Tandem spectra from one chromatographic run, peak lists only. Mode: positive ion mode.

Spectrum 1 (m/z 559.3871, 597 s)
| m/z | rel. int. |
|---|---|
| 87.041 | 7 |
| 90.978 | 5 |
| 145.085 | 5 |
| 242.108 | 7 |
| 292.225 | 8 |
| 299.928 | 6 |
| 469.321 | 7 |
| 515.275 | 5 |
| 516.325 | 8 |
| 528.487 | 7 |
| 556.355 | 8 |
| 557.331 | 9 |
| 557.391 | 16 |
| 559.381 | 100 |

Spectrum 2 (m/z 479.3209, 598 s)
| m/z | rel. int. |
|---|---|
| 98.983 | 26 |
| 107.064 | 8 |
| 116.992 | 10 |
| 124.936 | 7 |
| 142.060 | 6 |
| 158.105 | 6 |
| 256.292 | 8 |
| 301.211 | 14 |
| 397.250 | 7 |
| 419.228 | 7 |
| 431.359 | 7 |
| 477.255 | 10 |
| 477.390 | 6 |
| 479.322 | 100 |

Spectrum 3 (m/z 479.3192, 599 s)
| m/z | rel. int. |
|---|---|
| 80.948 | 5 |
| 95.081 | 7 |
| 98.981 | 5 |
| 191.180 | 4 |
| 268.175 | 5 |
| 282.279 | 5 |
| 311.136 | 16 |
| 344.807 | 4 |
| 359.215 | 5 |
| 423.226 | 5 |
| 476.947 | 5 |
| 477.318 | 8 |
| 479.324 | 100 |

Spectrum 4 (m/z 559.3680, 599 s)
| m/z | rel. int. |
|---|---|
| 87.040 | 34 |
| 191.999 | 31 |
| 252.271 | 39 |
| 264.271 | 100 |
| 399.223 | 37 |
| 404.674 | 61 |
| 499.364 | 48 |
| 499.503 | 31 |
| 515.318 | 87 |
| 516.468 | 37 |
| 517.998 | 32 |
| 542.461 | 37 |
| 556.297 | 40 |
| 557.372 | 93 |

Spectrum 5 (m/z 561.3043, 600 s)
| m/z | rel. int. |
|---|---|
| 90.974 | 7 |
| 93.068 | 8 |
| 252.264 | 9 |
| 264.269 | 62 |
| 276.341 | 6 |
| 282.279 | 29 |
| 310.306 | 7 |
| 457.277 | 7 |
| 515.319 | 21 |
| 516.311 | 7 |
| 546.521 | 37 |
| 559.290 | 10 |
| 559.384 | 100 |
| 559.523 | 28 |

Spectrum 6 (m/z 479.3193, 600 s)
| m/z | rel. int. |
|---|---|
| 82.943 | 4 |
| 98.980 | 18 |
| 124.937 | 4 |
| 142.904 | 5 |
| 145.080 | 4 |
| 207.058 | 5 |
| 235.110 | 4 |
| 298.919 | 7 |
| 327.211 | 5 |
| 359.227 | 4 |
| 409.332 | 4 |
| 476.411 | 4 |
| 477.259 | 4 |
| 479.324 | 100 |

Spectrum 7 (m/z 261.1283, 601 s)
| m/z | rel. int. |
|---|---|
| 90.978 | 9 |
| 259.171 | 5 |
| 261.129 | 100 |

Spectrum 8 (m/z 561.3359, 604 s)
| m/z | rel. int. |
|---|---|
| 87.040 | 4 |
| 139.109 | 6 |
| 247.169 | 8 |
| 264.266 | 25 |
| 268.796 | 5 |
| 282.274 | 20 |
| 310.312 | 7 |
| 515.312 | 7 |
| 546.519 | 7 |
| 546.868 | 5 |
| 559.292 | 4 |
| 559.382 | 100 |
| 559.517 | 18 |
| 561.329 | 94 |

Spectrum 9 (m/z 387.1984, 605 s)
| m/z | rel. int. |
|---|---|
| 135.115 | 10 |
| 144.829 | 5 |
| 187.090 | 6 |
| 216.919 | 11 |
| 225.112 | 8 |
| 283.025 | 4 |
| 283.152 | 4 |
| 321.306 | 6 |
| 339.340 | 5 |
| 341.193 | 37 |
| 385.258 | 30 |
| 385.294 | 16 |
| 387.196 | 100 |

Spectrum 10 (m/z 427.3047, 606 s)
| m/z | rel. int. |
|---|---|
| 93.070 | 5 |
| 111.112 | 8 |
| 135.111 | 6 |
| 176.121 | 6 |
| 201.126 | 4 |
| 285.259 | 6 |
| 367.134 | 5 |
| 396.461 | 6 |
| 409.252 | 5 |
| 425.289 | 24 |
| 427.300 | 100 |

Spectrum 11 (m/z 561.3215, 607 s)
| m/z | rel. int. |
|---|---|
| 90.050 | 7 |
| 125.068 | 6 |
| 153.066 | 7 |
| 252.271 | 5 |
| 301.122 | 6 |
| 310.311 | 7 |
| 457.275 | 5 |
| 515.317 | 14 |
| 538.141 | 9 |
| 546.551 | 6 |
| 559.379 | 100 |
| 559.520 | 16 |
| 559.652 | 5 |
| 561.319 | 65 |

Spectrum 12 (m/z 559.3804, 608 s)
| m/z | rel. int. |
|---|---|
| 105.040 | 6 |
| 125.049 | 5 |
| 225.081 | 7 |
| 226.126 | 6 |
| 293.209 | 7 |
| 311.289 | 9 |
| 452.359 | 5 |
| 515.316 | 23 |
| 516.320 | 7 |
| 549.300 | 7 |
| 556.369 | 13 |
| 557.321 | 5 |
| 557.402 | 10 |
| 559.380 | 100 |

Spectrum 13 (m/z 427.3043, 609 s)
| m/z | rel. int. |
|---|---|
| 121.065 | 6 |
| 124.121 | 10 |
| 163.111 | 6 |
| 165.083 | 6 |
| 175.110 | 8 |
| 343.227 | 8 |
| 411.172 | 6 |
| 427.300 | 100 |

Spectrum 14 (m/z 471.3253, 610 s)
| m/z | rel. int. |
|---|---|
| 134.089 | 8 |
| 146.146 | 7 |
| 192.921 | 9 |
| 381.149 | 5 |
| 410.176 | 5 |
| 411.360 | 4 |
| 425.300 | 5 |
| 468.525 | 6 |
| 468.982 | 5 |
| 469.326 | 5 |
| 471.326 | 100 |

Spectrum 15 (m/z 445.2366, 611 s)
| m/z | rel. int. |
|---|---|
| 95.048 | 3 |
| 188.044 | 4 |
| 225.041 | 3 |
| 399.233 | 26 |
| 401.236 | 4 |
| 442.437 | 2 |
| 443.199 | 4 |
| 443.304 | 12 |
| 443.328 | 11 |
| 445.240 | 100 |

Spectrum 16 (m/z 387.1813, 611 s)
| m/z | rel. int. |
|---|---|
| 168.074 | 42 |
| 195.106 | 28 |
| 283.149 | 100 |
| 284.154 | 56 |
| 285.255 | 65 |
| 329.001 | 42 |
| 341.203 | 32 |
| 342.154 | 37 |
| 343.999 | 40 |
| 345.251 | 33 |
| 385.243 | 56 |

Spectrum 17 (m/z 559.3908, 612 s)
| m/z | rel. int. |
|---|---|
| 105.078 | 31 |
| 123.091 | 47 |
| 125.061 | 58 |
| 145.085 | 42 |
| 301.172 | 31 |
| 319.252 | 32 |
| 321.291 | 54 |
| 411.265 | 43 |
| 512.215 | 36 |
| 515.319 | 100 |
| 516.348 | 45 |
| 556.393 | 32 |
| 557.351 | 34 |
| 557.404 | 47 |

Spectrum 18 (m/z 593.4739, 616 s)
| m/z | rel. int. |
|---|---|
| 173.113 | 6 |
| 264.268 | 9 |
| 267.294 | 6 |
| 278.079 | 4 |
| 311.285 | 9 |
| 353.366 | 5 |
| 475.207 | 5 |
| 539.603 | 5 |
| 574.551 | 5 |
| 590.363 | 11 |
| 590.594 | 5 |
| 591.363 | 11 |
| 591.427 | 7 |
| 593.480 | 100 |

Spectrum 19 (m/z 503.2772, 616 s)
| m/z | rel. int. |
|---|---|
| 306.318 | 24 |
| 311.294 | 21 |
| 313.200 | 37 |
| 353.234 | 20 |
| 368.929 | 24 |
| 411.269 | 36 |
| 427.273 | 19 |
| 457.277 | 100 |
| 458.190 | 29 |
| 458.275 | 18 |
| 459.282 | 42 |
| 487.268 | 18 |
| 501.307 | 37 |
| 501.336 | 35 |

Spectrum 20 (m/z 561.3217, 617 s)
| m/z | rel. int. |
|---|---|
| 265.247 | 4 |
| 287.920 | 5 |
| 310.307 | 5 |
| 488.359 | 4 |
| 513.340 | 4 |
| 515.296 | 4 |
| 516.322 | 5 |
| 548.533 | 4 |
| 557.220 | 4 |
| 559.001 | 4 |
| 559.306 | 4 |
| 559.385 | 86 |
| 559.520 | 11 |
| 561.324 | 100 |

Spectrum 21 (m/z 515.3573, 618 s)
| m/z | rel. int. |
|---|---|
| 88.075 | 4 |
| 236.054 | 4 |
| 261.258 | 4 |
| 353.117 | 3 |
| 411.267 | 3 |
| 429.283 | 3 |
| 453.433 | 5 |
| 467.353 | 6 |
| 495.343 | 4 |
| 512.466 | 7 |
| 512.523 | 4 |
| 513.396 | 4 |
| 513.510 | 6 |
| 515.355 | 100 |

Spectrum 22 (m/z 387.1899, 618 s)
| m/z | rel. int. |
|---|---|
| 174.964 | 42 |
| 229.086 | 24 |
| 283.150 | 28 |
| 341.150 | 34 |
| 341.187 | 96 |
| 385.253 | 100 |
| 385.288 | 87 |
| 385.364 | 22 |

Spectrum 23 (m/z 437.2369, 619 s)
| m/z | rel. int. |
|---|---|
| 98.981 | 100 |
| 116.992 | 6 |
| 144.061 | 7 |
| 187.183 | 5 |
| 311.309 | 5 |
| 419.188 | 7 |
| 435.210 | 9 |
| 435.368 | 8 |

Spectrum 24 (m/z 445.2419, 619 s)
| m/z | rel. int. |
|---|---|
| 147.118 | 9 |
| 165.090 | 5 |
| 184.884 | 5 |
| 231.176 | 5 |
| 253.139 | 4 |
| 299.149 | 4 |
| 307.114 | 5 |
| 354.228 | 5 |
| 387.213 | 7 |
| 399.232 | 6 |
| 400.237 | 5 |
| 443.297 | 20 |
| 443.329 | 27 |
| 445.241 | 100 |

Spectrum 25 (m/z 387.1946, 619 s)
| m/z | rel. int. |
|---|---|
| 283.166 | 9 |
| 295.190 | 6 |
| 304.979 | 8 |
| 341.195 | 9 |
| 342.193 | 6 |
| 343.200 | 6 |
| 371.221 | 5 |
| 385.140 | 6 |
| 385.252 | 37 |
| 387.197 | 100 |

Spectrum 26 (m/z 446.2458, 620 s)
| m/z | rel. int. |
|---|---|
| 167.067 | 26 |
| 341.187 | 32 |
| 357.180 | 21 |
| 397.828 | 45 |
| 399.237 | 49 |
| 443.300 | 83 |
| 443.339 | 100 |
| 444.315 | 24 |

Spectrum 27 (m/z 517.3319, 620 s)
| m/z | rel. int. |
|---|---|
| 261.952 | 8 |
| 273.147 | 8 |
| 311.142 | 6 |
| 411.274 | 7 |
| 448.976 | 6 |
| 450.193 | 8 |
| 469.317 | 6 |
| 473.254 | 5 |
| 479.308 | 11 |
| 503.317 | 8 |
| 514.309 | 6 |
| 515.265 | 8 |
| 515.356 | 100 |
| 517.336 | 59 |

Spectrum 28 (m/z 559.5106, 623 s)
| m/z | rel. int. |
|---|---|
| 89.058 | 5 |
| 185.133 | 6 |
| 226.947 | 6 |
| 422.224 | 5 |
| 457.273 | 12 |
| 502.543 | 6 |
| 513.368 | 5 |
| 515.324 | 8 |
| 516.329 | 6 |
| 538.567 | 6 |
| 552.515 | 9 |
| 556.359 | 9 |
| 557.271 | 5 |
| 559.519 | 100 |

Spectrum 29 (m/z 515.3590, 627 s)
| m/z | rel. int. |
|---|---|
| 269.231 | 10 |
| 271.802 | 6 |
| 277.253 | 6 |
| 283.186 | 6 |
| 283.274 | 9 |
| 299.195 | 9 |
| 344.937 | 7 |
| 467.405 | 7 |
| 469.311 | 9 |
| 471.227 | 7 |
| 479.318 | 6 |
| 512.494 | 17 |
| 513.339 | 23 |
| 515.354 | 100 |

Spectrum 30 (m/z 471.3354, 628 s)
| m/z | rel. int. |
|---|---|
| 149.132 | 6 |
| 186.188 | 6 |
| 286.986 | 6 |
| 336.983 | 6 |
| 350.201 | 6 |
| 357.316 | 4 |
| 426.257 | 5 |
| 450.789 | 5 |
| 461.808 | 13 |
| 469.303 | 7 |
| 469.367 | 8 |
| 471.330 | 100 |

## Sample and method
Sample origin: Homo sapiens
Instrument: maXis
Study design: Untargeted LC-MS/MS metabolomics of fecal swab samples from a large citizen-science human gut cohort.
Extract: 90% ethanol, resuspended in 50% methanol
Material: feces
Clinical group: unhealthy (not otherwise specified)
Project: AmericanGut3K dataset
